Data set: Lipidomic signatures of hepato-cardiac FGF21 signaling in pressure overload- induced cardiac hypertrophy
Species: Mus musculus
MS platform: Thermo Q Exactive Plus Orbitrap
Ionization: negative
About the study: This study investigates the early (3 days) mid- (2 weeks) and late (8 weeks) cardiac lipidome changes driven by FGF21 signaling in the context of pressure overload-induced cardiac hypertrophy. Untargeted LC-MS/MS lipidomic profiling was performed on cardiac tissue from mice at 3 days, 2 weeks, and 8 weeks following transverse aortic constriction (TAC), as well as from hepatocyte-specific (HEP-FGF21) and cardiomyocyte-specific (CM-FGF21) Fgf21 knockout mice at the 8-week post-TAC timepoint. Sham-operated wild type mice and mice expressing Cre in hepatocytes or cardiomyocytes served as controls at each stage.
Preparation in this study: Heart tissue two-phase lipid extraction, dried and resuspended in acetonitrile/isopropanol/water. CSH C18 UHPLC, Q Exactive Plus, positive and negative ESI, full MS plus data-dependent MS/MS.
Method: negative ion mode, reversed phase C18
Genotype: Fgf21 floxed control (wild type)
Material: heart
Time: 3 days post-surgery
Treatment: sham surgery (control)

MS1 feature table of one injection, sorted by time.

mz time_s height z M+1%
732.4978 390 1.0e5 - -
966.5431 390 9.3e4 - -
491.0340 390 9.2e4 - -
194.9234 390 9.1e4 - -
207.0044 390 8.6e4 - -
262.9948 390 8.0e4 - -
749.0449 390 7.7e4 - -
353.0250 391 1.1e5 - -
162.9977 391 9.2e4 - -
483.0457 391 9.2e4 - -
609.0188 391 8.1e4 - -
687.0472 391 7.6e4 - -
206.9417 391 7.4e4 - -
461.0242 391 7.3e4 - -
154.9729 391 7.1e4 - -
411.0276 391 6.8e4 - -
790.5266 392 1.7e5 - -
823.5695 392 1.1e5 - -
332.9988 392 8.8e4 - -
643.0406 392 8.7e4 - -
331.0029 392 7.9e4 - -
303.0076 392 7.1e4 - -
449.0239 392 6.9e4 - -
406.9967 392 6.9e4 - -
459.0278 392 6.8e4 - -
329.0045 392 6.4e4 - -
201.9399 392 9.4e4 - -
479.0340 392 9.1e4 - -
340.8601 392 9.0e4 - -
423.0084 392 8.4e4 - -
228.9910 392 7.7e4 - -
389.0065 392 7.6e4 - -
169.0858 392 7.3e4 - -
591.0283 392 7.2e4 - -
380.9998 392 6.7e4 - -
800.5454 392 6.7e4 - -
814.5616 393 2.6e5 1 71
173.9250 393 2.1e5 - -
373.0114 393 1.4e5 - -
337.0299 393 1.1e5 - -
